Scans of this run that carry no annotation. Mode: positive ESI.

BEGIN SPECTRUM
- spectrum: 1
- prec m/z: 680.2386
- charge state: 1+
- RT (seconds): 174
"ProductMz","rel. int."
"429.1335","1.00"
"488.1706","0.48"
"680.2338","0.40"
"425.1006","0.14"
"397.1074","0.13"
"333.7639","0.11"
"296.1046","0.09"
"634.2297","0.08"
"457.1292","0.06"
"662.2195","0.06"
END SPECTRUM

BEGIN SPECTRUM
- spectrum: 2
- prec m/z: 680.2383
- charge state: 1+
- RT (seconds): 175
"ProductMz","rel. int."
"429.1340","1.00"
"680.2348","0.47"
"488.1706","0.45"
"397.1076","0.12"
"662.2231","0.11"
"296.1046","0.11"
"425.1023","0.10"
"333.7701","0.09"
"457.1290","0.08"
"414.1088","0.07"
END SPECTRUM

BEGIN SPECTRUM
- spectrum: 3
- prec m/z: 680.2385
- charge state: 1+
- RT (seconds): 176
"ProductMz","rel. int."
"429.1341","1.00"
"488.1707","0.50"
"680.2347","0.48"
"397.1065","0.11"
"296.1046","0.11"
"425.1021","0.10"
"333.7496","0.09"
"457.1295","0.09"
"662.2197","0.08"
"475.1370","0.08"
END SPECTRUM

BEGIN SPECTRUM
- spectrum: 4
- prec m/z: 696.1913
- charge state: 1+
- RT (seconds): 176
"ProductMz","rel. int."
"486.1554","1.00"
"411.0861","0.68"
"696.1915","0.64"
"423.0875","0.34"
"425.1035","0.25"
"443.1145","0.23"
"333.7580","0.20"
"455.1129","0.15"
"428.0905","0.13"
"471.1335","0.13"
END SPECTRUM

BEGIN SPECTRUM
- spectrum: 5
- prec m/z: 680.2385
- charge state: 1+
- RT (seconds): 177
"ProductMz","rel. int."
"429.1339","1.00"
"680.2349","0.54"
"488.1705","0.53"
"296.1048","0.16"
"397.1071","0.13"
"662.2224","0.12"
"425.1019","0.11"
"475.1390","0.08"
"634.2287","0.06"
"414.1095","0.06"
END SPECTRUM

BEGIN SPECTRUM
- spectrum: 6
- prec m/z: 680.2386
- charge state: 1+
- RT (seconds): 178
"ProductMz","rel. int."
"429.1339","1.00"
"488.1707","0.46"
"680.2347","0.44"
"397.1062","0.13"
"425.1017","0.13"
"296.1047","0.12"
"662.2242","0.10"
"457.1277","0.09"
"475.1373","0.07"
"634.2277","0.07"
END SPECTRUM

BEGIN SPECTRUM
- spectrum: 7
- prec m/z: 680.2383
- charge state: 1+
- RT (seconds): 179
"ProductMz","rel. int."
"429.1338","1.00"
"488.1710","0.51"
"680.2344","0.50"
"425.1020","0.12"
"397.1070","0.12"
"296.1037","0.10"
"457.1306","0.08"
"333.7218","0.08"
"649.1840","0.07"
"662.2207","0.07"
END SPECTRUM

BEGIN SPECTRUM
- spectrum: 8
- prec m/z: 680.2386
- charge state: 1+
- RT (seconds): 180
"ProductMz","rel. int."
"429.1337","1.00"
"488.1704","0.50"
"680.2325","0.47"
"296.1038","0.14"
"425.1014","0.13"
"397.1081","0.10"
"662.2226","0.08"
"475.1387","0.08"
"634.2270","0.07"
"649.1848","0.06"
END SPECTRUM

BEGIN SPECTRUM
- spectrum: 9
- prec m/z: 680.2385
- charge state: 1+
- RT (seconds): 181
"ProductMz","rel. int."
"429.1338","1.00"
"680.2332","0.51"
"488.1715","0.48"
"397.1078","0.15"
"296.1049","0.14"
"425.1020","0.09"
"662.2220","0.08"
"457.1299","0.08"
"475.1394","0.08"
"460.1773","0.07"
END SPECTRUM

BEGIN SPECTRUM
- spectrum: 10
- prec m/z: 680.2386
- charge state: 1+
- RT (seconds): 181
"ProductMz","rel. int."
"429.1335","1.00"
"488.1706","0.43"
"680.2336","0.42"
"425.1012","0.12"
"662.2228","0.11"
"296.1035","0.09"
"397.1061","0.08"
"475.1374","0.08"
"457.1293","0.06"
"634.2264","0.06"
END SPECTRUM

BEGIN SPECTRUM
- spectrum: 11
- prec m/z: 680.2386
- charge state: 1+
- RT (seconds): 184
"ProductMz","rel. int."
"429.1338","1.00"
"488.1704","0.50"
"680.2330","0.46"
"662.2225","0.12"
"397.1063","0.12"
"296.1054","0.11"
"425.1029","0.11"
"475.1430","0.08"
"457.1286","0.07"
"460.1760","0.07"
END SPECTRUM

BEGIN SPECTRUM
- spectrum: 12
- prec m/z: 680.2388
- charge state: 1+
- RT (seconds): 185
"ProductMz","rel. int."
"429.1337","1.00"
"488.1710","0.52"
"680.2333","0.43"
"296.1046","0.16"
"457.1277","0.09"
"425.1033","0.09"
"397.1071","0.09"
"662.2227","0.08"
"475.1393","0.07"
"649.1859","0.07"
END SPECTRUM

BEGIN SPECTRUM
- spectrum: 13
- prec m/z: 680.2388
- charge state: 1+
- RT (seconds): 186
"ProductMz","rel. int."
"429.1338","1.00"
"488.1707","0.50"
"680.2344","0.47"
"296.1043","0.14"
"425.1040","0.12"
"662.2241","0.11"
"397.1079","0.09"
"475.1409","0.08"
"457.1285","0.06"
"506.1823","0.06"
END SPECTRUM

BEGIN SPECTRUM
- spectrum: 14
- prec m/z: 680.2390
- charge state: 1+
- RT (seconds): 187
"ProductMz","rel. int."
"429.1338","1.00"
"488.1708","0.53"
"680.2335","0.38"
"296.1044","0.14"
"425.1027","0.12"
"397.1083","0.12"
"662.2214","0.08"
"475.1411","0.08"
"457.1258","0.07"
"631.1821","0.07"
END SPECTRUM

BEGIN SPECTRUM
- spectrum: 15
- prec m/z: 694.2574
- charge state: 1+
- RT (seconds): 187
"ProductMz","rel. int."
"429.1340","1.00"
"58.0660","0.37"
"333.7771","0.16"
"425.1029","0.16"
"502.1848","0.13"
"296.1049","0.09"
"676.2368","0.08"
"333.7396","0.07"
"397.1086","0.07"
"421.1415","0.06"
END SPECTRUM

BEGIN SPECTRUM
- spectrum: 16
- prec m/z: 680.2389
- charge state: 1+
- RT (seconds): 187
"ProductMz","rel. int."
"429.1336","1.00"
"488.1711","0.51"
"680.2335","0.49"
"296.1044","0.15"
"662.2255","0.11"
"425.1026","0.10"
"397.1081","0.09"
"475.1410","0.07"
"649.1967","0.06"
"457.1309","0.06"
END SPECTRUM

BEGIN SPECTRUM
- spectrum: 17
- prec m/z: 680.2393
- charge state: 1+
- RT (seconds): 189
"ProductMz","rel. int."
"429.1339","1.00"
"488.1710","0.49"
"680.2330","0.48"
"296.1046","0.16"
"662.2219","0.11"
"425.1014","0.10"
"397.1077","0.09"
"457.1271","0.08"
"475.1407","0.05"
"634.2300","0.05"
END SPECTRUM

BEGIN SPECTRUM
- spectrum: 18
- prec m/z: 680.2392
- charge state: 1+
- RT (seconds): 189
"ProductMz","rel. int."
"429.1337","1.00"
"488.1711","0.59"
"680.2324","0.51"
"296.1044","0.17"
"397.1086","0.12"
"425.1022","0.11"
"662.2225","0.11"
"475.1386","0.09"
"634.2292","0.09"
"457.1292","0.08"
END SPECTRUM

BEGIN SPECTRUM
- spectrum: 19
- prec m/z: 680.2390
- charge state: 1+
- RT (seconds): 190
"ProductMz","rel. int."
"429.1338","1.00"
"488.1711","0.55"
"680.2334","0.49"
"296.1046","0.16"
"397.1077","0.13"
"425.1022","0.11"
"662.2250","0.08"
"649.1913","0.08"
"457.1279","0.07"
"475.1381","0.07"
END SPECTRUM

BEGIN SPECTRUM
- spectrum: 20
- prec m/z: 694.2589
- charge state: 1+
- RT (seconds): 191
"ProductMz","rel. int."
"429.1337","1.00"
"58.0660","0.36"
"296.1048","0.20"
"333.7426","0.17"
"502.1863","0.15"
"397.1076","0.11"
"457.1326","0.10"
"425.1050","0.09"
"649.1749","0.07"
"334.0916","0.07"
END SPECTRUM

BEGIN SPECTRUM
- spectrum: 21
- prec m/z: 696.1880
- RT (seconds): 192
"ProductMz","rel. int."
"696.1893","1.00"
"678.2188","0.56"
"486.1556","0.37"
"411.0875","0.23"
"423.0875","0.12"
"425.1021","0.09"
"504.1644","0.09"
"455.1102","0.08"
"632.2106","0.07"
"443.1128","0.07"
END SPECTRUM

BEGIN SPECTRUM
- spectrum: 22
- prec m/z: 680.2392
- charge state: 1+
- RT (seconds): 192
"ProductMz","rel. int."
"429.1337","1.00"
"488.1703","0.52"
"680.2328","0.49"
"296.1045","0.22"
"397.1084","0.13"
"662.2237","0.12"
"425.1024","0.11"
"457.1291","0.09"
"649.1913","0.08"
"475.1391","0.07"
END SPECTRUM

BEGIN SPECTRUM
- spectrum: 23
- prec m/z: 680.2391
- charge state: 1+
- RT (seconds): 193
"ProductMz","rel. int."
"429.1335","1.00"
"488.1708","0.55"
"680.2328","0.48"
"296.1047","0.19"
"397.1077","0.12"
"425.1025","0.11"
"475.1381","0.09"
"457.1292","0.08"
"662.2225","0.08"
"649.1936","0.07"
END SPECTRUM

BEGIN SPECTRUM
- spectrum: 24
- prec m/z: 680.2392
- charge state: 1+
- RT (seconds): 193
"ProductMz","rel. int."
"429.1338","1.00"
"488.1707","0.55"
"680.2334","0.49"
"296.1047","0.19"
"425.1015","0.12"
"397.1065","0.12"
"662.2238","0.10"
"457.1276","0.09"
"475.1396","0.07"
"649.1871","0.07"
END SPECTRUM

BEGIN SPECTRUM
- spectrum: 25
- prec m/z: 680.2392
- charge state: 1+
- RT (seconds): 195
"ProductMz","rel. int."
"429.1337","1.00"
"488.1708","0.57"
"680.2326","0.53"
"296.1046","0.23"
"397.1069","0.12"
"425.1018","0.11"
"662.2225","0.10"
"475.1384","0.10"
"457.1280","0.09"
"649.1890","0.07"
END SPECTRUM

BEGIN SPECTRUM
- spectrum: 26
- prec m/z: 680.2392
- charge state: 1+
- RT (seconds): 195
"ProductMz","rel. int."
"429.1338","1.00"
"488.1708","0.57"
"680.2322","0.46"
"296.1047","0.22"
"425.1016","0.12"
"662.2242","0.11"
"397.1073","0.10"
"457.1313","0.08"
"475.1376","0.07"
"649.1912","0.06"
END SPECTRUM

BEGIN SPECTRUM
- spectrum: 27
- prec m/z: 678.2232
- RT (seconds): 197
"ProductMz","rel. int."
"678.2188","1.00"
"411.0870","0.40"
"486.1547","0.38"
"423.0861","0.18"
"660.2100","0.14"
"425.1030","0.12"
"455.1134","0.11"
"443.1166","0.09"
"647.1788","0.06"
"428.0903","0.06"
END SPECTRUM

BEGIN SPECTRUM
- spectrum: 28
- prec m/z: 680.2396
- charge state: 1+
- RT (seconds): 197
"ProductMz","rel. int."
"429.1339","1.00"
"488.1707","0.67"
"680.2332","0.57"
"296.1047","0.30"
"425.1016","0.14"
"662.2246","0.12"
"397.1078","0.12"
"457.1283","0.11"
"475.1379","0.09"
"649.1819","0.08"
END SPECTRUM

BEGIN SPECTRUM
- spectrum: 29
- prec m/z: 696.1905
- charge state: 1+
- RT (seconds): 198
"ProductMz","rel. int."
"486.1559","1.00"
"411.0858","0.95"
"696.1878","0.86"
"678.2179","0.70"
"423.0863","0.55"
"504.1649","0.32"
"425.1008","0.32"
"455.1150","0.27"
"471.1306","0.25"
"443.1107","0.24"
END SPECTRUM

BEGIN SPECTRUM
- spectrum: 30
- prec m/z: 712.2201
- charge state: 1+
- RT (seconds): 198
"ProductMz","rel. int."
"429.1334","1.00"
"712.2290","0.50"
"488.1714","0.40"
"58.0660","0.29"
"296.1040","0.24"
"333.7559","0.23"
"425.1031","0.12"
"333.7178","0.11"
"421.0650","0.09"
"174.9519","0.07"
END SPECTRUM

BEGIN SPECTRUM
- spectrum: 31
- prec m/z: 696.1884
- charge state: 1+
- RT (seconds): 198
"ProductMz","rel. int."
"486.1557","1.00"
"678.2177","0.92"
"411.0871","0.88"
"696.1877","0.79"
"423.0865","0.42"
"425.1022","0.40"
"504.1680","0.33"
"455.1147","0.23"
"632.2116","0.21"
"443.1127","0.20"
END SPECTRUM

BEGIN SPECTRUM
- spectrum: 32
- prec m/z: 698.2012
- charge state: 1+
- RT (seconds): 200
"ProductMz","rel. int."
"429.1338","1.00"
"488.1710","0.87"
"296.1048","0.68"
"698.2109","0.53"
"680.2281","0.12"
"397.1056","0.12"
"425.1003","0.12"
"506.1773","0.11"
"475.1393","0.10"
"457.1263","0.08"
END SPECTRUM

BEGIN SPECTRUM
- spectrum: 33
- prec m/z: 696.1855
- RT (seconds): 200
"ProductMz","rel. int."
"696.1887","1.00"
"678.2186","0.85"
"486.1554","0.38"
"411.0864","0.24"
"423.0861","0.12"
"632.2168","0.11"
"504.1643","0.11"
"425.1019","0.10"
"443.1124","0.08"
"455.1096","0.06"
END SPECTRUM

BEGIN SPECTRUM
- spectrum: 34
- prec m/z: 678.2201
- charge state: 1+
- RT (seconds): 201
"ProductMz","rel. int."
"411.0869","1.00"
"486.1557","0.59"
"678.2172","0.52"
"423.0866","0.45"
"425.1032","0.33"
"443.1118","0.23"
"455.1128","0.19"
"428.0888","0.14"
"660.2112","0.13"
"395.0927","0.12"
END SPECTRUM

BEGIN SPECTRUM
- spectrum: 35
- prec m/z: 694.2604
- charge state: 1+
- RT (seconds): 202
"ProductMz","rel. int."
"429.1336","1.00"
"58.0659","0.45"
"296.1046","0.25"
"397.1092","0.14"
"502.1862","0.12"
"425.1034","0.11"
"649.1655","0.10"
"457.1309","0.07"
"676.2372","0.06"
"475.1380","0.06"
END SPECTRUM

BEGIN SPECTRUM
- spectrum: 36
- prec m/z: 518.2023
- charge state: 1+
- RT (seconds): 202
"ProductMz","rel. int."
"518.2032","1.00"
"281.0807","0.41"
"487.1609","0.26"
"313.1076","0.25"
"326.1386","0.11"
"295.0975","0.10"
"298.0841","0.10"
"203.0345","0.09"
"163.0391","0.08"
"339.0731","0.07"
END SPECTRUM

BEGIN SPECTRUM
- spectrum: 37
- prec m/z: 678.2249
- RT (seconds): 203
"ProductMz","rel. int."
"411.0866","1.00"
"486.1552","0.77"
"423.0866","0.45"
"425.1026","0.33"
"455.1134","0.26"
"443.1132","0.25"
"660.2092","0.23"
"647.1506","0.17"
"587.1147","0.15"
"603.1132","0.13"
END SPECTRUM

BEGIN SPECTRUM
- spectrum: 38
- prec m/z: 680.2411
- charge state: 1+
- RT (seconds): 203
"ProductMz","rel. int."
"429.1338","1.00"
"488.1708","0.74"
"680.2311","0.55"
"296.1046","0.44"
"425.1013","0.15"
"662.2242","0.15"
"397.1076","0.12"
"457.1283","0.12"
"649.1842","0.08"
"475.1386","0.08"
END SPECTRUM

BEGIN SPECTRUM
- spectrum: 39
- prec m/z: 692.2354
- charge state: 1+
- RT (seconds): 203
"ProductMz","rel. int."
"58.0660","1.00"
"692.2352","0.46"
"423.0874","0.22"
"674.2206","0.15"
"455.1122","0.14"
"500.1700","0.12"
"413.1030","0.08"
"440.0904","0.06"
"647.1767","0.05"
"441.0967","0.05"
END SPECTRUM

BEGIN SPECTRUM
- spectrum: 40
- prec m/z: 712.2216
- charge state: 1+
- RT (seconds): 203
"ProductMz","rel. int."
"429.1339","1.00"
"712.2236","0.46"
"58.0660","0.17"
"296.1050","0.15"
"488.1693","0.13"
"502.1866","0.10"
"397.1062","0.08"
"425.1012","0.07"
"667.1678","0.07"
"457.1297","0.06"
END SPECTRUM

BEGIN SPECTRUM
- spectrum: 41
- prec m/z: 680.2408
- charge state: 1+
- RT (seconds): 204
"ProductMz","rel. int."
"429.1340","1.00"
"488.1710","0.70"
"680.2324","0.62"
"296.1047","0.47"
"425.1019","0.14"
"662.2239","0.14"
"397.1075","0.12"
"475.1396","0.09"
"457.1279","0.09"
"649.1694","0.07"
END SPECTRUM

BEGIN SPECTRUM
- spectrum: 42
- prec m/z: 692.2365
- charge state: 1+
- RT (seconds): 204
"ProductMz","rel. int."
"58.0660","1.00"
"692.2306","0.41"
"423.0845","0.20"
"674.2222","0.15"
"455.1134","0.13"
"500.1704","0.12"
"413.0989","0.05"
"396.4224","0.04"
"356.7992","0.04"
"159.0024","0.04"
END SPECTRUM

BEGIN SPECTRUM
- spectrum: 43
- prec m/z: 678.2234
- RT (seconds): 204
"ProductMz","rel. int."
"678.2186","1.00"
"411.0870","0.39"
"486.1552","0.35"
"423.0865","0.18"
"660.2078","0.15"
"455.1122","0.10"
"425.1018","0.10"
"443.1130","0.09"
"647.1793","0.06"
"632.2125","0.05"
END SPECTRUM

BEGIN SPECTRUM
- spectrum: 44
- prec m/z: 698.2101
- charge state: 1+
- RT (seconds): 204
"ProductMz","rel. int."
"429.1339","1.00"
"488.1704","0.99"
"296.1047","0.90"
"680.2298","0.16"
"425.1026","0.14"
"397.1082","0.14"
"460.1768","0.10"
"506.1799","0.08"
"457.1273","0.08"
"284.1041","0.06"
END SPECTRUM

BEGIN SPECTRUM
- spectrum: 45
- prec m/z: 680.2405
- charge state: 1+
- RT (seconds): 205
"ProductMz","rel. int."
"429.1338","1.00"
"488.1708","0.76"
"680.2310","0.61"
"296.1047","0.50"
"397.1076","0.15"
"662.2228","0.15"
"457.1289","0.13"
"425.1018","0.13"
"475.1405","0.09"
"649.1806","0.08"
END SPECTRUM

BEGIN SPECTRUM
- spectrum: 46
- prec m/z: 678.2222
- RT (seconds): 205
"ProductMz","rel. int."
"678.2183","1.00"
"411.0867","0.38"
"486.1549","0.31"
"423.0867","0.18"
"660.2083","0.14"
"425.1015","0.10"
"455.1123","0.09"
"443.1129","0.07"
"632.2145","0.07"
"647.1722","0.06"
END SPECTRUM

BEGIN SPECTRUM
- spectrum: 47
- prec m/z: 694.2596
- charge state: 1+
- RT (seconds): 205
"ProductMz","rel. int."
"429.1337","1.00"
"58.0660","0.43"
"296.1044","0.23"
"502.1865","0.14"
"457.1297","0.10"
"425.0999","0.10"
"676.2388","0.09"
"649.1752","0.08"
"397.1089","0.08"
"333.7599","0.05"
END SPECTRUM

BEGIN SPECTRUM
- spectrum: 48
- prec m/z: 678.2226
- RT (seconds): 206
"ProductMz","rel. int."
"678.2184","1.00"
"411.0867","0.35"
"486.1555","0.33"
"660.2083","0.16"
"423.0873","0.14"
"425.1017","0.10"
"443.1115","0.09"
"455.1122","0.08"
"632.2146","0.08"
"415.1173","0.07"
END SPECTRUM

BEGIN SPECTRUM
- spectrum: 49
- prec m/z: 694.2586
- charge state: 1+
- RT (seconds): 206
"ProductMz","rel. int."
"429.1337","1.00"
"58.0660","0.46"
"296.1048","0.27"
"502.1864","0.16"
"425.1003","0.13"
"649.1794","0.09"
"397.1081","0.09"
"475.1421","0.07"
"457.1307","0.07"
"676.2471","0.06"
END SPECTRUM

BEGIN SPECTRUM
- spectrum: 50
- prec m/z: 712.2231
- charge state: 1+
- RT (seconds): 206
"ProductMz","rel. int."
"429.1337","1.00"
"712.2243","0.50"
"58.0659","0.22"
"502.1863","0.16"
"488.1712","0.12"
"425.0998","0.11"
"397.1077","0.11"
"296.1045","0.10"
"667.1650","0.06"
"457.1269","0.05"
END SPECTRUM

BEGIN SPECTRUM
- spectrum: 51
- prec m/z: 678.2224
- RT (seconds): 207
"ProductMz","rel. int."
"678.2183","1.00"
"411.0867","0.35"
"486.1560","0.27"
"423.0875","0.14"
"660.2067","0.11"
"425.1015","0.09"
"632.2112","0.09"
"455.1125","0.09"
"443.1125","0.08"
"647.1730","0.06"
END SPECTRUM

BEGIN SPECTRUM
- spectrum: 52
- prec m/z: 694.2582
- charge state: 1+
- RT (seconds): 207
"ProductMz","rel. int."
"429.1337","1.00"
"58.0660","0.42"
"296.1048","0.28"
"502.1875","0.16"
"425.1021","0.13"
"649.1853","0.09"
"475.1385","0.08"
"397.1081","0.07"
"457.1300","0.07"
"676.2419","0.07"
END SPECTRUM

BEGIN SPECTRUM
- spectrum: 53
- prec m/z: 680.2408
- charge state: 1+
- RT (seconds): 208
"ProductMz","rel. int."
"429.1340","1.00"
"488.1709","0.65"
"680.2322","0.56"
"296.1047","0.46"
"425.1028","0.14"
"662.2227","0.13"
"397.1069","0.12"
"457.1279","0.11"
"475.1391","0.07"
"649.1776","0.07"
END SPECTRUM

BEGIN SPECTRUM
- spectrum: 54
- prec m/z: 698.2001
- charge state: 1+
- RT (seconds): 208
"ProductMz","rel. int."
"488.1707","1.00"
"429.1337","0.99"
"296.1047","0.91"
"680.2266","0.21"
"425.1016","0.14"
"397.1079","0.14"
"457.1287","0.12"
"506.1837","0.09"
"415.1182","0.09"
"475.1394","0.07"
END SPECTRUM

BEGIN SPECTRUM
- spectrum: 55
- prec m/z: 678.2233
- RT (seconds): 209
"ProductMz","rel. int."
"678.2175","1.00"
"411.0864","0.33"
"486.1556","0.28"
"423.0855","0.14"
"660.2095","0.10"
"425.1021","0.09"
"632.2140","0.08"
"455.1100","0.07"
"443.1123","0.07"
"415.1181","0.07"
END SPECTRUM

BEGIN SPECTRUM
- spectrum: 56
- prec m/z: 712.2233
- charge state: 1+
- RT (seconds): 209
"ProductMz","rel. int."
"429.1339","1.00"
"712.2238","0.49"
"58.0660","0.18"
"502.1866","0.16"
"397.1077","0.11"
"425.1021","0.10"
"667.1669","0.07"
"488.1711","0.07"
"296.1044","0.06"
"457.1318","0.05"
END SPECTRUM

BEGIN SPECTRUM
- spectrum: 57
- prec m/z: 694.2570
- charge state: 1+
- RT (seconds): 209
"ProductMz","rel. int."
"429.1339","1.00"
"694.2489","0.91"
"58.0660","0.54"
"296.1045","0.31"
"502.1864","0.15"
"425.1029","0.10"
"676.2367","0.09"
"397.1086","0.08"
"649.1948","0.08"
"457.1288","0.08"
END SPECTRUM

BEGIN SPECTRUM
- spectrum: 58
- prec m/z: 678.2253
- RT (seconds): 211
"ProductMz","rel. int."
"678.2171","1.00"
"411.0867","0.28"
"486.1556","0.24"
"423.0876","0.14"
"660.2062","0.10"
"415.1177","0.09"
"443.1128","0.09"
"632.2142","0.07"
"425.1015","0.06"
"455.1134","0.06"
END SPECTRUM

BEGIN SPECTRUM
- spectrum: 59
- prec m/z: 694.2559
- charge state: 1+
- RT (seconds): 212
"ProductMz","rel. int."
"429.1338","1.00"
"694.2491","0.82"
"58.0660","0.41"
"296.1046","0.26"
"502.1861","0.21"
"425.1020","0.10"
"397.1079","0.09"
"649.1842","0.08"
"676.2391","0.08"
"457.1287","0.06"
END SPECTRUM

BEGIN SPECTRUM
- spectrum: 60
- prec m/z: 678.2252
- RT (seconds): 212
"ProductMz","rel. int."
"678.2153","1.00"
"486.1552","0.26"
"411.0864","0.24"
"423.0872","0.14"
"415.1196","0.12"
"632.2138","0.10"
"660.2055","0.10"
"425.1025","0.09"
"455.1125","0.08"
"504.1685","0.07"
END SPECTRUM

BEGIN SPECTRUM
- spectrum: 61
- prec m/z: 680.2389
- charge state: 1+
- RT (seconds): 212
"ProductMz","rel. int."
"429.1339","1.00"
"488.1708","0.68"
"680.2334","0.62"
"296.1047","0.45"
"425.1024","0.14"
"397.1078","0.13"
"662.2248","0.13"
"475.1396","0.10"
"457.1275","0.10"
"649.1890","0.09"
END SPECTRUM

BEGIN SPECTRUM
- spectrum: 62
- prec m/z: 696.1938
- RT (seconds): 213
"ProductMz","rel. int."
"678.2186","1.00"
"415.1179","0.28"
"486.1551","0.12"
"431.1410","0.11"
"632.2126","0.10"
"411.0868","0.09"
"504.1655","0.09"
"455.1125","0.06"
"430.1352","0.06"
"425.1026","0.05"
END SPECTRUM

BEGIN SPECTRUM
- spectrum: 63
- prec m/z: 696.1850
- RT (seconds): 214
"ProductMz","rel. int."
"696.1855","1.00"
"678.2183","0.76"
"486.1550","0.37"
"411.0866","0.34"
"455.1128","0.19"
"423.0865","0.19"
"415.1178","0.16"
"425.1017","0.13"
"427.1178","0.11"
"665.1509","0.11"
END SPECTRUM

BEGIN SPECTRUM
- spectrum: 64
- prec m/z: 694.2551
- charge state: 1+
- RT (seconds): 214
"ProductMz","rel. int."
"694.2484","1.00"
"429.1339","0.97"
"58.0660","0.63"
"296.1047","0.49"
"502.1875","0.19"
"425.1031","0.13"
"397.1068","0.12"
"457.1297","0.08"
"649.1677","0.07"
"648.2435","0.06"
END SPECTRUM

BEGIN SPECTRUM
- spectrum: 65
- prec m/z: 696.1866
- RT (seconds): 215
"ProductMz","rel. int."
"696.1860","1.00"
"678.2181","0.71"
"486.1555","0.38"
"411.0867","0.34"
"423.0865","0.16"
"425.1026","0.13"
"415.1178","0.13"
"455.1124","0.10"
"665.1503","0.09"
"504.1651","0.09"
END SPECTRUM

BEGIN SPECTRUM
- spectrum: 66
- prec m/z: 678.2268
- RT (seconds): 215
"ProductMz","rel. int."
"411.0865","1.00"
"486.1554","0.83"
"423.0869","0.47"
"415.1185","0.46"
"660.2106","0.30"
"425.1028","0.29"
"455.1144","0.29"
"632.2141","0.19"
"443.1131","0.18"
"647.1496","0.18"
END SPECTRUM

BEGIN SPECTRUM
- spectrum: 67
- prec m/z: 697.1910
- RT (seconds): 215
"ProductMz","rel. int."
"697.1940","1.00"
"679.2206","0.75"
"412.0901","0.21"
"487.1588","0.20"
"424.0892","0.12"
"416.1205","0.09"
"456.1170","0.08"
"666.1505","0.08"
"411.0884","0.07"
"426.1038","0.07"
END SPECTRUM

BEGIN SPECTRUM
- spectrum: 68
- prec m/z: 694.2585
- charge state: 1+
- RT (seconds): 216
"ProductMz","rel. int."
"429.1338","1.00"
"58.0660","0.72"
"296.1048","0.66"
"502.1883","0.21"
"397.1081","0.14"
"425.1033","0.13"
"457.1288","0.11"
"676.2407","0.09"
"649.1684","0.09"
"295.0969","0.09"
END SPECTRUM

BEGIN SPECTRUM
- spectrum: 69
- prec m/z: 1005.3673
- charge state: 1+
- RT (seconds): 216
"ProductMz","rel. int."
"1005.3634","1.00"
"974.3193","0.18"
"785.3074","0.16"
"679.1976","0.13"
"813.2990","0.12"
"693.2156","0.08"
"746.3661","0.05"
"661.1809","0.05"
"754.2629","0.04"
"82.9305","0.04"
END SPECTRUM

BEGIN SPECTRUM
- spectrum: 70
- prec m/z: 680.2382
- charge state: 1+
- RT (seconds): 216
"ProductMz","rel. int."
"429.1339","1.00"
"488.1711","0.86"
"680.2321","0.61"
"296.1046","0.60"
"457.1293","0.14"
"425.1020","0.12"
"662.2216","0.11"
"397.1068","0.11"
"649.1791","0.08"
"475.1399","0.08"
END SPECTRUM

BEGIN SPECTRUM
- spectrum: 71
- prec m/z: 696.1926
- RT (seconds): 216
"ProductMz","rel. int."
"678.2183","1.00"
"696.1927","0.77"
"486.1548","0.19"
"411.0870","0.16"
"415.1177","0.12"
"632.2141","0.12"
"423.0859","0.10"
"504.1640","0.10"
"455.1139","0.09"
"325.1312","0.08"
END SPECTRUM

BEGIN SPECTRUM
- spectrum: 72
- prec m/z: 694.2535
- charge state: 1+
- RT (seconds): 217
"ProductMz","rel. int."
"429.1337","1.00"
"58.0660","0.60"
"296.1043","0.40"
"502.1870","0.16"
"425.1017","0.14"
"397.1076","0.11"
"649.1579","0.10"
"457.1287","0.09"
"475.1428","0.06"
"676.2396","0.04"
END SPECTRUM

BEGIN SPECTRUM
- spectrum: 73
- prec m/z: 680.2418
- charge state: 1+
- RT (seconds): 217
"ProductMz","rel. int."
"429.1340","1.00"
"296.1047","0.79"
"488.1708","0.78"
"425.1017","0.18"
"457.1284","0.15"
"397.1074","0.14"
"662.2227","0.14"
"649.1667","0.10"
"475.1407","0.08"
"460.1765","0.06"
END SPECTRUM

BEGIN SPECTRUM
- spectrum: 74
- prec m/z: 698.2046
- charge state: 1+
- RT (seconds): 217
"ProductMz","rel. int."
"429.1338","1.00"
"488.1708","0.58"
"698.2125","0.45"
"296.1047","0.36"
"397.1073","0.14"
"425.1021","0.11"
"680.2322","0.08"
"460.1747","0.07"
"457.1287","0.07"
"506.1813","0.07"
END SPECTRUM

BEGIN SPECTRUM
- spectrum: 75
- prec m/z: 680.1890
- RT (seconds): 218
"ProductMz","rel. int."
"488.1706","1.00"
"429.1336","0.87"
"296.1045","0.56"
"662.2231","0.31"
"649.1606","0.22"
"425.1017","0.16"
"457.1279","0.14"
"634.2305","0.09"
"397.1071","0.09"
"475.1382","0.07"
END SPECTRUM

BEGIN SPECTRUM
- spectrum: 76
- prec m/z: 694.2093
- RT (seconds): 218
"ProductMz","rel. int."
"429.1335","1.00"
"296.1045","0.38"
"649.1561","0.31"
"502.1866","0.28"
"676.2393","0.18"
"425.1026","0.14"
"457.1287","0.13"
"648.2466","0.11"
"397.1083","0.10"
"475.1376","0.08"
END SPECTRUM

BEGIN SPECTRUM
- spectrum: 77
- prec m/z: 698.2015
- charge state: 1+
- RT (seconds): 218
"ProductMz","rel. int."
"429.1338","1.00"
"488.1710","0.60"
"296.1046","0.47"
"397.1072","0.14"
"425.1017","0.13"
"680.2332","0.11"
"457.1277","0.09"
"506.1797","0.09"
"475.1400","0.06"
"460.1768","0.05"
END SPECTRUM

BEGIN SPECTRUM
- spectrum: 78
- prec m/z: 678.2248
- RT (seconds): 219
"ProductMz","rel. int."
"411.0865","1.00"
"486.1554","0.76"
"423.0866","0.49"
"660.2081","0.40"
"425.1023","0.31"
"455.1128","0.28"
"443.1135","0.22"
"647.1736","0.22"
"428.0881","0.14"
"632.2171","0.12"
END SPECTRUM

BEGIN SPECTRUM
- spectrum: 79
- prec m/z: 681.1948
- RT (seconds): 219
"ProductMz","rel. int."
"489.1742","1.00"
"430.1372","0.97"
"296.1045","0.41"
"429.1339","0.36"
"297.1080","0.35"
"663.2271","0.33"
"650.1617","0.33"
"488.1702","0.23"
"426.1051","0.17"
"458.1315","0.14"
END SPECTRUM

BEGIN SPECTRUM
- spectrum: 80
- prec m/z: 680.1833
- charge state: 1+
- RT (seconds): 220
"ProductMz","rel. int."
"429.1338","1.00"
"296.1046","0.70"
"488.1706","0.67"
"425.1015","0.19"
"397.1076","0.16"
"457.1290","0.12"
"649.1564","0.11"
"662.2232","0.09"
"460.1748","0.06"
"284.1040","0.05"
END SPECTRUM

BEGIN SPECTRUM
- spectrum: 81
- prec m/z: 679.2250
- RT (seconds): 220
"ProductMz","rel. int."
"679.2219","1.00"
"412.0900","0.30"
"487.1582","0.29"
"411.0864","0.15"
"424.0901","0.14"
"648.1790","0.09"
"456.1166","0.08"
"444.1162","0.08"
"661.2094","0.07"
"426.1057","0.07"
END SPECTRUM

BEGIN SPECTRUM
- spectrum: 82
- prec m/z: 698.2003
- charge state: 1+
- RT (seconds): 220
"ProductMz","rel. int."
"429.1338","1.00"
"488.1706","0.97"
"296.1046","0.94"
"680.2274","0.16"
"397.1063","0.15"
"425.1016","0.15"
"457.1273","0.12"
"506.1801","0.10"
"475.1385","0.08"
"460.1738","0.06"
END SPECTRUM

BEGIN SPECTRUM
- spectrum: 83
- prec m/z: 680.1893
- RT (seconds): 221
"ProductMz","rel. int."
"429.1336","1.00"
"488.1707","0.86"
"296.1045","0.41"
"662.2236","0.32"
"649.1807","0.20"
"634.2302","0.16"
"425.1021","0.13"
"457.1281","0.13"
"475.1394","0.10"
"631.1816","0.09"
END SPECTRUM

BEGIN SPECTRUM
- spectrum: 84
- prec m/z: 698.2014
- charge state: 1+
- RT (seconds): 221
"ProductMz","rel. int."
"488.1711","1.00"
"296.1046","0.92"
"429.1340","0.84"
"457.1284","0.18"
"680.2271","0.17"
"397.1077","0.12"
"425.1035","0.11"
"506.1824","0.10"
"460.1742","0.07"
"163.0387","0.07"
END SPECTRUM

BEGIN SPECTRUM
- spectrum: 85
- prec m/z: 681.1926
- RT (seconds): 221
"ProductMz","rel. int."
"430.1369","1.00"
"489.1740","0.84"
"663.2269","0.45"
"429.1335","0.38"
"650.1941","0.27"
"297.1080","0.23"
"635.2339","0.22"
"488.1706","0.21"
"296.1042","0.21"
"632.1850","0.14"
END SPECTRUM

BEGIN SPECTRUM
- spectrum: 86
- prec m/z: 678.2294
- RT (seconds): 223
"ProductMz","rel. int."
"415.1181","1.00"
"486.1559","0.57"
"411.0867","0.54"
"632.2134","0.49"
"423.0867","0.28"
"660.2073","0.21"
"504.1659","0.20"
"443.1125","0.19"
"425.1040","0.18"
"455.1126","0.17"
END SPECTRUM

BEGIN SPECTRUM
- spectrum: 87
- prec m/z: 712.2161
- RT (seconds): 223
"ProductMz","rel. int."
"488.1712","1.00"
"429.1339","0.99"
"296.1046","0.79"
"680.2250","0.39"
"457.1278","0.20"
"502.1868","0.20"
"694.2256","0.17"
"425.1009","0.13"
"397.1069","0.13"
"667.1659","0.11"
END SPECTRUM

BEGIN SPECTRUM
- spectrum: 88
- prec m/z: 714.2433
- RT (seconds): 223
"ProductMz","rel. int."
"714.2391","1.00"
"696.2090","0.29"
"296.1045","0.20"
"665.1826","0.03"
"668.2365","0.03"
"504.1675","0.02"
"633.1606","0.02"
"432.1201","0.02"
"415.1171","0.02"
"281.0813","0.02"
END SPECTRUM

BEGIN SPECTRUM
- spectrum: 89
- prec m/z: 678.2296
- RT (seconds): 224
"ProductMz","rel. int."
"411.0865","1.00"
"486.1555","1.00"
"415.1177","0.81"
"632.2133","0.55"
"423.0866","0.49"
"425.1021","0.40"
"455.1116","0.32"
"660.2068","0.31"
"443.1128","0.24"
"647.1479","0.22"
END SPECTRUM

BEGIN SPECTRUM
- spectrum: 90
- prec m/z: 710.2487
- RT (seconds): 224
"ProductMz","rel. int."
"678.2185","1.00"
"632.2133","0.16"
"325.1321","0.06"
"660.2087","0.06"
"486.1529","0.05"
"504.1653","0.04"
"411.0895","0.03"
"296.1044","0.03"
END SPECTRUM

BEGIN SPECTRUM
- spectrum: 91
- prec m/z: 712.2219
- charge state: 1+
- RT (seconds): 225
"ProductMz","rel. int."
"429.1335","1.00"
"488.1708","0.66"
"712.2244","0.47"
"296.1043","0.23"
"397.1076","0.16"
"460.1757","0.08"
"425.1025","0.08"
"58.0659","0.08"
"457.1296","0.06"
"417.1347","0.04"
END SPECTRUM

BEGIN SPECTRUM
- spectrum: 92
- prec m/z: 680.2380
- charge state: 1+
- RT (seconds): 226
"ProductMz","rel. int."
"488.1709","1.00"
"296.1046","0.98"
"680.2341","0.65"
"429.1339","0.49"
"457.1283","0.22"
"662.2241","0.16"
"425.1020","0.14"
"475.1384","0.08"
"397.1070","0.08"
"295.0971","0.07"
END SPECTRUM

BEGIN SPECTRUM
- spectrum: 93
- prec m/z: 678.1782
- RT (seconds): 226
"ProductMz","rel. int."
"678.1856","1.00"
"411.0866","0.27"
"486.1552","0.23"
"423.0864","0.16"
"425.1024","0.10"
"455.1128","0.09"
"647.1384","0.09"
"587.1185","0.07"
"443.1122","0.06"
"632.2125","0.05"
END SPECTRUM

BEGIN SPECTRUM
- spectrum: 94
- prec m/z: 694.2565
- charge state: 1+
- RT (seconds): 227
"ProductMz","rel. int."
"694.2488","1.00"
"296.1046","0.72"
"58.0660","0.71"
"429.1336","0.38"
"502.1874","0.14"
"457.1282","0.08"
"676.2393","0.08"
"425.1040","0.06"
"475.1402","0.06"
"295.0968","0.06"
END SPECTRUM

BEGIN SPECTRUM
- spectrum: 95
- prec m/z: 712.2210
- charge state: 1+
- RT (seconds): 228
"ProductMz","rel. int."
"429.1335","1.00"
"712.2240","0.70"
"488.1705","0.63"
"296.1047","0.53"
"58.0660","0.32"
"397.1078","0.15"
"425.1026","0.14"
"502.1878","0.12"
"457.1297","0.10"
"475.1367","0.06"
END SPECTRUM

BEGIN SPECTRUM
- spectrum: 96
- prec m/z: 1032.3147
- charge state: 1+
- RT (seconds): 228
"ProductMz","rel. int."
"1032.3104","1.00"
"296.1046","0.31"
"840.2507","0.26"
"1014.2958","0.14"
"666.1943","0.09"
"648.1880","0.09"
"603.1296","0.07"
"589.1496","0.07"
"585.1169","0.06"
"264.0784","0.05"
END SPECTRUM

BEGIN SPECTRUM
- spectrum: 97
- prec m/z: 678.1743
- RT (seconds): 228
"ProductMz","rel. int."
"411.0867","1.00"
"486.1555","0.96"
"632.2136","0.57"
"423.0866","0.44"
"425.1013","0.39"
"455.1125","0.34"
"660.2081","0.31"
"647.1385","0.23"
"443.1114","0.20"
"471.1331","0.19"
END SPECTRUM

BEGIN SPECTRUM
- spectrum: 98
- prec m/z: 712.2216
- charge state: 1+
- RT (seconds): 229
"ProductMz","rel. int."
"429.1338","1.00"
"712.2244","0.73"
"488.1712","0.66"
"296.1046","0.62"
"58.0660","0.24"
"397.1088","0.15"
"457.1278","0.10"
"502.1867","0.10"
"328.1533","0.08"
"425.0992","0.08"
END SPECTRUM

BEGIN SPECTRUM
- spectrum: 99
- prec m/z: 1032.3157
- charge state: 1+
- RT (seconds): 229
"ProductMz","rel. int."
"1032.3104","1.00"
"296.1049","0.40"
"840.2479","0.31"
"1014.3066","0.18"
"648.1870","0.16"
"585.1216","0.09"
"264.0781","0.08"
"589.1530","0.07"
"617.1503","0.07"
"822.2407","0.07"
END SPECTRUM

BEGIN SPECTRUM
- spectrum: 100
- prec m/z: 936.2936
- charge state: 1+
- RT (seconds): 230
"ProductMz","rel. int."
"628.1821","1.00"
"597.1400","0.22"
"296.1042","0.20"
"790.2336","0.19"
"565.1147","0.17"
"85.0290","0.06"
"71.0498","0.04"
"333.7452","0.03"
"626.1627","0.03"
END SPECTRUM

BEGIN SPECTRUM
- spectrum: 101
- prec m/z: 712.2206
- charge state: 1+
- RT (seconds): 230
"ProductMz","rel. int."
"296.1047","1.00"
"429.1343","0.97"
"712.2250","0.85"
"488.1716","0.74"
"58.0660","0.33"
"397.1064","0.18"
"502.1908","0.16"
"425.1042","0.16"
"680.2188","0.14"
"457.1292","0.11"
END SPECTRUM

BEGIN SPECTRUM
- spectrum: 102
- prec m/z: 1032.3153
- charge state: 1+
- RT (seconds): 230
"ProductMz","rel. int."
"1032.3115","1.00"
"840.2491","0.44"
"296.1039","0.30"
"1014.2994","0.15"
"585.1196","0.10"
"617.1467","0.08"
"822.2424","0.08"
"648.1891","0.08"
"666.1967","0.06"
"635.1564","0.06"
END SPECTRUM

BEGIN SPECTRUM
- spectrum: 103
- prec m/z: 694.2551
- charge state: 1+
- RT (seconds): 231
"ProductMz","rel. int."
"694.2486","1.00"
"296.1047","0.79"
"58.0660","0.77"
"429.1340","0.39"
"502.1860","0.15"
"457.1275","0.10"
"425.1015","0.08"
"295.0962","0.08"
"676.2388","0.07"
"649.1584","0.06"
END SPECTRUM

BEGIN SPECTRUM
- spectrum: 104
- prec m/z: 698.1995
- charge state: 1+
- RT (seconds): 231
"ProductMz","rel. int."
"296.1047","1.00"
"488.1711","0.81"
"325.1311","0.10"
"457.1284","0.10"
"284.1050","0.09"
"429.1336","0.08"
"506.1813","0.08"
"295.0965","0.08"
"281.0804","0.06"
"680.2322","0.05"
END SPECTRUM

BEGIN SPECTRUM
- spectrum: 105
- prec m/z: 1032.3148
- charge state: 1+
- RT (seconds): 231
"ProductMz","rel. int."
"1032.3110","1.00"
"296.1045","0.41"
"840.2496","0.40"
"1014.3064","0.16"
"617.1437","0.09"
"589.1497","0.09"
"822.2419","0.08"
"666.1981","0.08"
"585.1185","0.07"
"648.1896","0.06"
END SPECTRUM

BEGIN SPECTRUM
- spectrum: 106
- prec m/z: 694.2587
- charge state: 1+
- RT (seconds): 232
"ProductMz","rel. int."
"296.1047","1.00"
"58.0660","0.99"
"429.1339","0.85"
"502.1871","0.20"
"425.1021","0.15"
"649.1574","0.15"
"397.1065","0.14"
"457.1292","0.12"
"475.1387","0.10"
"295.0977","0.09"
END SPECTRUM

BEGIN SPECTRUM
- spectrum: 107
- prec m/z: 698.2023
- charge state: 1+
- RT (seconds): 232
"ProductMz","rel. int."
"296.1047","1.00"
"488.1709","0.76"
"698.2120","0.38"
"429.1331","0.15"
"457.1282","0.12"
"506.1822","0.09"
"325.1320","0.08"
"680.2341","0.08"
"284.1032","0.08"
"281.0816","0.06"
END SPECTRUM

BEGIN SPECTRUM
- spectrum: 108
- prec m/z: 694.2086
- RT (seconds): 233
"ProductMz","rel. int."
"429.1338","1.00"
"296.1046","0.83"
"649.1553","0.50"
"502.1867","0.33"
"676.2397","0.25"
"425.1023","0.18"
"457.1283","0.17"
"648.2437","0.16"
"617.1307","0.10"
"475.1387","0.10"
END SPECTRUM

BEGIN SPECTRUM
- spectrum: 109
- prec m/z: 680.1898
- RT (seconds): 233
"ProductMz","rel. int."
"488.1708","1.00"
"296.1046","0.96"
"429.1337","0.85"
"662.2234","0.36"
"649.1577","0.31"
"457.1284","0.21"
"425.1019","0.17"
"634.2305","0.10"
"397.1076","0.10"
"506.1809","0.10"
END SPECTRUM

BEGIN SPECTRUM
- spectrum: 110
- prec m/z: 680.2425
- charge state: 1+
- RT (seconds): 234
"ProductMz","rel. int."
"429.1338","1.00"
"296.1046","0.87"
"488.1707","0.60"
"397.1068","0.18"
"425.1024","0.18"
"649.1566","0.16"
"457.1287","0.15"
"662.2239","0.07"
"295.0966","0.06"
"281.0812","0.06"
END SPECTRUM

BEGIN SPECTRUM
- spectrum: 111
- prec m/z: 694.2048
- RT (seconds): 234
"ProductMz","rel. int."
"296.1046","1.00"
"429.1336","0.61"
"649.1573","0.31"
"502.1866","0.31"
"676.2396","0.26"
"648.2440","0.18"
"457.1287","0.15"
"425.1023","0.13"
"475.1390","0.11"
"295.0968","0.09"
END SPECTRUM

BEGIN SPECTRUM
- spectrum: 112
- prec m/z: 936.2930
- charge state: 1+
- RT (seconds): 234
"ProductMz","rel. int."
"628.1818","1.00"
"597.1380","0.19"
"296.1048","0.18"
"565.1144","0.18"
"790.2327","0.17"
"85.0291","0.05"
"71.0499","0.03"
"936.2906","0.03"
END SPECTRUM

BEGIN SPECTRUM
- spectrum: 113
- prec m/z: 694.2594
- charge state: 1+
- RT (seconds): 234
"ProductMz","rel. int."
"296.1046","1.00"
"58.0660","0.90"
"429.1337","0.36"
"502.1869","0.18"
"295.0969","0.09"
"457.1287","0.09"
"425.1032","0.09"
"649.1733","0.07"
"475.1390","0.06"
"676.2398","0.06"
END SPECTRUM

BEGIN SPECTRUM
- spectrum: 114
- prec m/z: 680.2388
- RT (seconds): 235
"ProductMz","rel. int."
"680.2306","1.00"
"296.1046","0.48"
"488.1707","0.38"
"429.1337","0.18"
"662.2238","0.14"
"649.1761","0.09"
"457.1280","0.08"
"425.1024","0.05"
"506.1819","0.04"
"634.2333","0.04"
END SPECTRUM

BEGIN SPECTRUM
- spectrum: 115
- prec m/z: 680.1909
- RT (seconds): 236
"ProductMz","rel. int."
"296.1046","1.00"
"488.1708","0.68"
"662.2241","0.26"
"429.1339","0.23"
"649.1912","0.16"
"457.1286","0.16"
"425.1017","0.07"
"506.1815","0.07"
"617.1677","0.07"
"634.2363","0.06"
END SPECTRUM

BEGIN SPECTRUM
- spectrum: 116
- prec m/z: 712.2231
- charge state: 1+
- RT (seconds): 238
"ProductMz","rel. int."
"296.1046","1.00"
"712.2242","0.75"
"488.1705","0.38"
"58.0660","0.37"
"429.1339","0.24"
"457.1272","0.13"
"502.1889","0.13"
"680.2211","0.07"
"295.0952","0.07"
"281.0804","0.06"
END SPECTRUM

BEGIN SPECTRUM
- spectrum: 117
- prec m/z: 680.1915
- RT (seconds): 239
"ProductMz","rel. int."
"296.1045","1.00"
"488.1708","0.58"
"429.1340","0.20"
"649.1914","0.19"
"662.2238","0.15"
"457.1286","0.13"
"617.1668","0.08"
"425.1016","0.06"
"281.0808","0.05"
"506.1822","0.05"
END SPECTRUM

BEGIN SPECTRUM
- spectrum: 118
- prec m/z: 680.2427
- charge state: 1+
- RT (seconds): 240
"ProductMz","rel. int."
"296.1046","1.00"
"680.2335","0.35"
"488.1707","0.30"
"429.1339","0.11"
"649.1926","0.07"
"457.1284","0.07"
"281.0807","0.05"
"284.1046","0.05"
"617.1669","0.04"
"425.1016","0.04"
END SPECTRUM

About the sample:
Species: Berberis aquifolium
Acquired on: Orbitrap Fusion
Material: leaf
Setting: botanical garden, adult live plants
Data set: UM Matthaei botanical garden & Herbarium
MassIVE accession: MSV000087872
